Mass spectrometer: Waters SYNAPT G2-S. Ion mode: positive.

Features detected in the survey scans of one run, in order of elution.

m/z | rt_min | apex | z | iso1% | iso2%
917.710 | 13.69 | 3.2e2 | - | - | -
871.756 | 13.69 | 5.3e2 | - | - | -
851.582 | 13.69 | 5.0e2 | - | - | -
883.716 | 13.69 | 4.9e2 | - | - | -
628.721 | 13.69 | 4.5e2 | - | - | -
584.342 | 13.69 | 4.4e2 | - | - | -
949.530 | 13.69 | 4.3e2 | - | - | -
876.527 | 13.69 | 4.3e2 | - | - | -
111.095 | 13.69 | 4.3e2 | - | - | -
761.598 | 13.69 | 4.1e2 | - | - | -
425.332 | 13.69 | 2.9e2 | - | - | -
625.529 | 13.69 | 2.8e2 | - | - | -
628.647 | 13.69 | 2.8e2 | - | - | -
399.334 | 13.69 | 2.7e2 | - | - | -
402.368 | 13.69 | 2.7e2 | - | - | -
469.400 | 13.69 | 2.2e2 | - | - | -
777.608 | 13.69 | 2.2e2 | - | - | -
631.511 | 13.71 | 4.9e2 | - | - | -
811.544 | 13.71 | 4.1e2 | - | - | -
947.804 | 13.71 | 4.0e2 | - | - | -
533.433 | 13.71 | 3.2e2 | - | - | -
631.309 | 13.71 | 3.1e2 | - | - | -
813.626 | 13.71 | 3.1e2 | - | - | -
865.707 | 13.71 | 3.0e2 | - | - | -
471.378 | 13.71 | 2.9e2 | - | - | -
611.551 | 13.71 | 2.8e2 | - | - | -
633.520 | 13.71 | 2.6e2 | - | - | -
672.545 | 13.71 | 2.6e2 | - | - | -
725.530 | 13.71 | 2.3e2 | - | - | -
684.560 | 13.71 | 2.3e2 | - | - | -
702.548 | 13.72 | 4.4e2 | - | - | -
794.694 | 13.72 | 4.2e2 | - | - | -
628.903 | 13.72 | 4.0e2 | - | - | -
790.601 | 13.72 | 3.8e2 | - | - | -
739.547 | 13.72 | 3.6e2 | - | - | -
325.217 | 13.72 | 3.2e2 | - | - | -
946.659 | 13.72 | 2.9e2 | - | - | -
856.523 | 13.72 | 2.7e2 | - | - | -
951.557 | 13.72 | 2.1e2 | - | - | -
904.776 | 13.76 | 4.2e2 | - | - | -
629.499 | 13.76 | 4.1e2 | - | - | -
570.476 | 13.76 | 4.0e2 | - | - | -
872.559 | 13.76 | 3.4e2 | - | - | -
939.546 | 13.76 | 3.3e2 | - | - | -
909.516 | 13.76 | 2.8e2 | - | - | -
483.379 | 13.78 | 4.3e2 | - | - | -
795.709 | 13.78 | 3.0e2 | - | - | -
890.596 | 13.78 | 2.7e2 | - | - | -
935.762 | 13.78 | 2.6e2 | - | - | -
989.837 | 13.78 | 2.4e2 | - | - | -
850.504 | 13.81 | 5.3e2 | - | - | -
617.528 | 13.81 | 5.3e2 | - | - | -
809.603 | 13.81 | 4.8e2 | - | - | -
792.699 | 13.81 | 4.8e2 | - | - | -
479.384 | 13.81 | 4.8e2 | - | - | -
203.184 | 13.81 | 4.7e2 | - | - | -
787.607 | 13.81 | 3.9e2 | - | - | -
628.752 | 13.81 | 3.9e2 | - | - | -
903.541 | 13.81 | 3.7e2 | - | - | -
629.610 | 13.81 | 3.1e2 | - | - | -
259.261 | 13.81 | 2.8e2 | - | - | -
627.610 | 13.83 | 5.2e2 | - | - | -
745.607 | 13.83 | 2.7e2 | - | - | -
850.528 | 13.84 | 5.5e2 | - | - | -
943.742 | 13.84 | 3.8e2 | - | - | -
783.628 | 13.84 | 3.8e2 | - | - | -
628.931 | 13.84 | 3.5e2 | - | - | -
771.633 | 13.84 | 3.5e2 | - | - | -
812.637 | 13.84 | 3.3e2 | - | - | -
953.772 | 13.84 | 3.3e2 | - | - | -
628.871 | 13.84 | 3.1e2 | - | - | -
912.752 | 13.85 | 5.1e2 | - | - | -
869.738 | 13.85 | 5.0e2 | - | - | -
663.334 | 13.85 | 4.7e2 | - | - | -
296.303 | 13.85 | 4.1e2 | - | - | -
760.595 | 13.85 | 4.0e2 | - | - | -
696.591 | 13.85 | 4.0e2 | - | - | -
598.504 | 13.85 | 3.9e2 | - | - | -
453.371 | 13.85 | 2.7e2 | - | - | -
861.562 | 13.86 | 5.2e2 | - | - | -
663.471 | 13.86 | 4.4e2 | - | - | -
421.361 | 13.86 | 4.0e2 | - | - | -
787.592 | 13.86 | 4.0e2 | - | - | -
811.539 | 13.86 | 3.6e2 | - | - | -
909.640 | 13.86 | 3.6e2 | - | - | -
923.521 | 13.86 | 2.9e2 | - | - | -
789.501 | 13.87 | 4.8e2 | - | - | -
329.258 | 13.87 | 4.4e2 | - | - | -
827.582 | 13.87 | 4.3e2 | - | - | -
337.280 | 13.87 | 3.8e2 | - | - | -
867.717 | 13.87 | 3.5e2 | - | - | -
310.317 | 13.87 | 3.5e2 | - | - | -
333.341 | 13.87 | 2.9e2 | - | - | -
553.519 | 13.87 | 2.9e2 | - | - | -
644.515 | 13.87 | 2.5e2 | - | - | -
527.398 | 13.89 | 5.6e2 | - | - | -
816.581 | 13.89 | 5.3e2 | - | - | -
885.733 | 13.89 | 4.3e2 | - | - | -
821.548 | 13.89 | 4.3e2 | - | - | -
943.501 | 13.89 | 3.8e2 | - | - | -
632.512 | 13.89 | 3.4e2 | - | - | -
907.054 | 13.89 | 3.1e2 | - | - | -
441.308 | 13.89 | 2.9e2 | - | - | -
355.290 | 13.89 | 2.7e2 | - | - | -
914.587 | 13.92 | 5.2e2 | - | - | -
628.476 | 13.92 | 3.6e2 | - | - | -
852.519 | 13.92 | 3.4e2 | - | - | -
934.556 | 13.92 | 3.2e2 | - | - | -
786.613 | 13.92 | 2.7e2 | - | - | -
795.603 | 13.93 | 5.6e2 | - | - | -
871.755 | 13.93 | 5.3e2 | - | - | -
605.486 | 13.93 | 5.2e2 | - | - | -
507.415 | 13.93 | 4.8e2 | - | - | -
924.585 | 13.93 | 4.6e2 | - | - | -
925.726 | 13.93 | 4.1e2 | - | - | -
759.586 | 13.93 | 3.8e2 | - | - | -
947.803 | 13.93 | 3.7e2 | 1 | 65 | -
768.562 | 13.93 | 2.9e2 | - | - | -
587.478 | 13.93 | 2.6e2 | - | - | -
994.787 | 13.93 | 2.1e2 | - | - | -
948.524 | 13.98 | 5.0e2 | - | - | -
666.569 | 13.98 | 3.6e2 | - | - | -
523.410 | 13.98 | 2.6e2 | - | - | -
905.779 | 13.98 | 2.1e2 | - | - | -
790.568 | 14.01 | 5.4e2 | - | - | -
943.727 | 14.01 | 5.0e2 | - | - | -
282.285 | 14.01 | 5.0e2 | - | - | -
934.823 | 14.01 | 4.4e2 | - | - | -
616.515 | 14.01 | 4.2e2 | - | - | -
798.650 | 14.01 | 2.8e2 | - | - | -
655.582 | 14.04 | 5.6e2 | - | - | -
591.546 | 14.04 | 4.1e2 | - | - | -
788.627 | 14.04 | 4.0e2 | - | - | -
633.512 | 14.04 | 4.0e2 | - | - | -
627.488 | 14.04 | 4.4e2 | - | - | -
922.788 | 14.04 | 4.1e2 | - | - | -
329.324 | 14.04 | 4.0e2 | - | - | -
631.509 | 14.04 | 3.8e2 | - | - | -
158.100 | 14.04 | 3.3e2 | - | - | -
823.560 | 14.04 | 2.8e2 | - | - | -
811.547 | 14.08 | 5.1e2 | - | - | -
400.387 | 14.08 | 5.1e2 | - | - | -
759.598 | 14.08 | 3.3e2 | - | - | -
882.642 | 14.08 | 3.1e2 | - | - | -
789.497 | 14.11 | 3.6e2 | - | - | -
945.507 | 14.11 | 3.4e2 | - | - | -
881.706 | 14.11 | 3.3e2 | - | - | -
817.588 | 14.11 | 3.3e2 | - | - | -
747.514 | 14.11 | 3.2e2 | - | - | -
851.507 | 14.11 | 3.1e2 | - | - | -
629.508 | 14.11 | 2.4e2 | - | - | -
363.320 | 14.11 | 2.4e2 | - | - | -
277.222 | 14.11 | 2.0e2 | - | - | -
928.730 | 14.13 | 4.9e2 | - | - | -
947.818 | 14.13 | 3.8e2 | - | - | -
749.516 | 14.13 | 3.7e2 | - | - | -
813.636 | 14.13 | 3.3e2 | - | - | -
795.711 | 14.13 | 3.3e2 | - | - | -
853.586 | 14.13 | 3.2e2 | - | - | -
281.254 | 14.13 | 3.2e2 | - | - | -
495.409 | 14.13 | 2.8e2 | - | - | -
603.475 | 14.13 | 2.4e2 | - | - | -
602.600 | 14.15 | 5.1e2 | - | - | -
597.499 | 14.15 | 5.0e2 | - | - | -
629.599 | 14.15 | 4.5e2 | - | - | -
943.502 | 14.15 | 4.3e2 | - | - | -
311.263 | 14.15 | 4.0e2 | - | - | -
649.530 | 14.15 | 3.9e2 | - | - | -
810.556 | 14.15 | 3.6e2 | - | - | -
946.799 | 14.15 | 3.4e2 | - | - | -
345.250 | 14.15 | 3.0e2 | - | - | -
930.556 | 14.15 | 2.8e2 | - | - | -
903.543 | 14.20 | 5.1e2 | - | - | -
468.387 | 14.20 | 4.6e2 | - | - | -
813.519 | 14.20 | 4.0e2 | - | - | -
937.770 | 14.20 | 3.7e2 | - | - | -
739.544 | 14.20 | 3.7e2 | - | - | -
603.603 | 14.20 | 3.6e2 | - | - | -
750.534 | 14.20 | 3.5e2 | - | - | -
924.576 | 14.20 | 3.3e2 | - | - | -
666.567 | 14.20 | 3.3e2 | - | - | -
301.218 | 14.20 | 3.1e2 | - | - | -
256.267 | 14.20 | 3.0e2 | - | - | -
897.704 | 14.20 | 2.7e2 | - | - | -
946.630 | 14.23 | 5.5e2 | - | - | -
746.519 | 14.23 | 4.1e2 | - | - | -
628.492 | 14.23 | 4.1e2 | - | - | -
482.416 | 14.23 | 3.8e2 | - | - | -
795.702 | 14.23 | 3.7e2 | - | - | -
934.813 | 14.23 | 2.8e2 | - | - | -
949.521 | 14.24 | 4.8e2 | - | - | -
948.525 | 14.24 | 4.6e2 | - | - | -
851.581 | 14.24 | 4.4e2 | - | - | -
663.468 | 14.24 | 4.3e2 | - | - | -
945.508 | 14.24 | 4.2e2 | - | - | -
628.437 | 14.24 | 3.5e2 | - | - | -
523.485 | 14.24 | 3.1e2 | - | - | -
441.305 | 14.24 | 3.0e2 | - | - | -
869.736 | 14.24 | 5.5e2 | 1 | 69 | -
617.530 | 14.24 | 5.3e2 | - | - | -
908.645 | 14.24 | 5.2e2 | - | - | -
648.363 | 14.24 | 4.9e2 | - | - | -
950.824 | 14.24 | 4.6e2 | - | - | -
772.631 | 14.24 | 4.6e2 | - | - | -
845.549 | 14.24 | 4.5e2 | - | - | -
628.728 | 14.24 | 4.5e2 | - | - | -
930.769 | 14.24 | 4.4e2 | - | - | -
643.571 | 14.24 | 4.3e2 | - | - | -
840.581 | 14.24 | 4.1e2 | - | - | -
879.687 | 14.24 | 4.0e2 | - | - | -
739.641 | 14.24 | 3.9e2 | - | - | -
573.498 | 14.24 | 3.9e2 | - | - | -
966.833 | 14.24 | 3.8e2 | - | - | -
993.787 | 14.24 | 3.8e2 | - | - | -
951.751 | 14.24 | 3.5e2 | - | - | -
327.243 | 14.24 | 3.5e2 | - | - | -
881.541 | 14.24 | 3.4e2 | - | - | -
923.518 | 14.24 | 2.9e2 | - | - | -
857.624 | 14.24 | 2.8e2 | - | - | -
533.430 | 14.24 | 2.7e2 | - | - | -
953.764 | 14.28 | 5.2e2 | - | - | -
285.341 | 14.28 | 4.9e2 | - | - | -
926.707 | 14.28 | 4.6e2 | - | - | -
338.348 | 14.28 | 4.4e2 | - | - | -
337.282 | 14.28 | 3.7e2 | - | - | -
633.523 | 14.28 | 3.2e2 | - | - | -
869.632 | 14.28 | 2.5e2 | - | - | -
771.634 | 14.29 | 5.5e2 | - | - | -
851.529 | 14.29 | 5.2e2 | - | - | -
628.616 | 14.29 | 5.1e2 | - | - | -
345.253 | 14.29 | 4.7e2 | - | - | -
811.553 | 14.29 | 4.3e2 | - | - | -
296.301 | 14.29 | 3.5e2 | - | - | -
333.343 | 14.29 | 3.0e2 | - | - | -
961.806 | 14.30 | 3.9e2 | - | - | -
325.220 | 14.30 | 3.8e2 | - | - | -
537.499 | 14.30 | 2.7e2 | - | - | -
710.608 | 14.30 | 2.6e2 | - | - | -
863.585 | 14.30 | 2.5e2 | - | - | -
647.499 | 14.30 | 2.4e2 | - | - | -
367.343 | 14.31 | 5.5e2 | - | - | -
941.720 | 14.31 | 3.0e2 | - | - | -
628.781 | 14.31 | 2.9e2 | - | - | -
876.528 | 14.35 | 4.7e2 | - | - | -
826.582 | 14.35 | 4.5e2 | - | - | -
789.608 | 14.35 | 4.0e2 | - | - | -
584.486 | 14.35 | 3.6e2 | - | - | -
920.771 | 14.35 | 3.3e2 | - | - | -
799.620 | 14.35 | 3.3e2 | - | - | -
625.532 | 14.35 | 3.1e2 | - | - | -
900.725 | 14.35 | 2.7e2 | - | - | -
345.283 | 14.35 | 2.6e2 | - | - | -
939.704 | 14.35 | 2.4e2 | - | - | -
965.834 | 14.35 | 5.4e2 | - | - | -
793.513 | 14.35 | 5.2e2 | - | - | -
762.544 | 14.35 | 5.2e2 | - | - | -
613.497 | 14.35 | 4.5e2 | - | - | -
946.652 | 14.35 | 4.3e2 | - | - | -
953.754 | 14.35 | 3.9e2 | - | - | -
827.576 | 14.35 | 3.8e2 | - | - | -
804.619 | 14.35 | 3.7e2 | - | - | -
124.090 | 14.35 | 3.3e2 | - | - | -
813.649 | 14.35 | 3.2e2 | - | - | -
628.674 | 14.35 | 2.7e2 | - | - | -
311.302 | 14.35 | 2.5e2 | - | - | -
839.568 | 14.36 | 4.4e2 | - | - | -
631.512 | 14.36 | 3.7e2 | - | - | -
856.528 | 14.36 | 3.5e2 | - | - | -
584.339 | 14.36 | 3.4e2 | - | - | -
663.334 | 14.36 | 3.1e2 | - | - | -
368.433 | 14.36 | 3.0e2 | - | - | -
287.242 | 14.36 | 2.9e2 | - | - | -
798.549 | 14.37 | 5.2e2 | - | - | -
111.094 | 14.37 | 4.4e2 | - | - | -
795.707 | 14.37 | 4.4e2 | - | - | -
689.174 | 14.37 | 4.3e2 | - | - | -
566.328 | 14.37 | 4.2e2 | - | - | -
646.562 | 14.37 | 4.1e2 | - | - | -
949.537 | 14.37 | 4.1e2 | - | - | -
793.688 | 14.37 | 3.8e2 | - | - | -
927.725 | 14.37 | 3.6e2 | - | - | -
540.459 | 14.37 | 3.1e2 | - | - | -
580.547 | 14.38 | 4.5e2 | - | - | -
627.489 | 14.38 | 4.4e2 | - | - | -
871.591 | 14.38 | 3.9e2 | - | - | -
716.568 | 14.38 | 3.1e2 | 1 | 73 | -
907.719 | 14.38 | 3.0e2 | - | - | -
795.602 | 14.38 | 3.0e2 | - | - | -
154.127 | 14.42 | 3.1e2 | - | - | -
799.592 | 14.42 | 2.6e2 | - | - | -
338.349 | 14.44 | 3.5e2 | - | - | -
281.252 | 14.44 | 2.5e2 | - | - | -
885.738 | 14.44 | 4.6e2 | - | - | -
527.398 | 14.44 | 4.5e2 | - | - | -
393.316 | 14.44 | 4.2e2 | - | - | -
136.066 | 14.44 | 2.6e2 | - | - | -
772.513 | 14.44 | 2.5e2 | - | - | -
959.789 | 14.44 | 2.4e2 | - | - | -
603.305 | 14.46 | 4.3e2 | - | - | -
900.695 | 14.46 | 4.2e2 | - | - | -
768.679 | 14.46 | 4.1e2 | - | - | -
929.741 | 14.46 | 4.0e2 | - | - | -
327.243 | 14.46 | 3.1e2 | - | - | -
672.537 | 14.46 | 5.2e2 | - | - | -
441.302 | 14.46 | 4.8e2 | - | - | -
710.153 | 14.46 | 4.3e2 | - | - | -
944.728 | 14.46 | 3.0e2 | - | - | -
839.656 | 14.46 | 2.7e2 | - | - | -
597.502 | 14.46 | 2.5e2 | - | - | -
183.198 | 14.46 | 2.1e2 | - | - | -
659.524 | 14.46 | 5.6e2 | - | - | -
909.729 | 14.46 | 5.2e2 | 1 | 64 | -
493.396 | 14.46 | 4.9e2 | - | - | -
925.708 | 14.46 | 2.9e2 | - | - | -
943.736 | 14.46 | 1.9e2 | - | - | -
685.531 | 14.47 | 5.6e2 | - | - | -
611.364 | 14.47 | 3.7e2 | - | - | -
771.614 | 14.47 | 3.3e2 | - | - | -
791.615 | 14.47 | 2.8e2 | - | - | -
928.747 | 14.48 | 5.6e2 | - | - | -
669.560 | 14.48 | 4.3e2 | - | - | -
686.530 | 14.48 | 4.3e2 | - | - | -
139.127 | 14.48 | 2.7e2 | - | - | -
964.813 | 14.48 | 2.6e2 | - | - | -
170.133 | 14.51 | 4.7e2 | - | - | -
381.259 | 14.51 | 3.1e2 | - | - | -
256.970 | 14.51 | 5.0e2 | - | - | -
955.776 | 14.51 | 3.5e2 | - | - | -
527.170 | 14.51 | 3.0e2 | - | - | -
399.225 | 14.51 | 2.8e2 | - | - | -
167.159 | 14.51 | 2.7e2 | - | - | -
295.200 | 14.52 | 4.9e2 | - | - | -
510.698 | 14.52 | 4.3e2 | 2 | 88 | -
329.323 | 14.52 | 2.7e2 | - | - | -
330.080 | 14.52 | 4.1e2 | - | - | -
171.153 | 14.52 | 3.8e2 | - | - | -
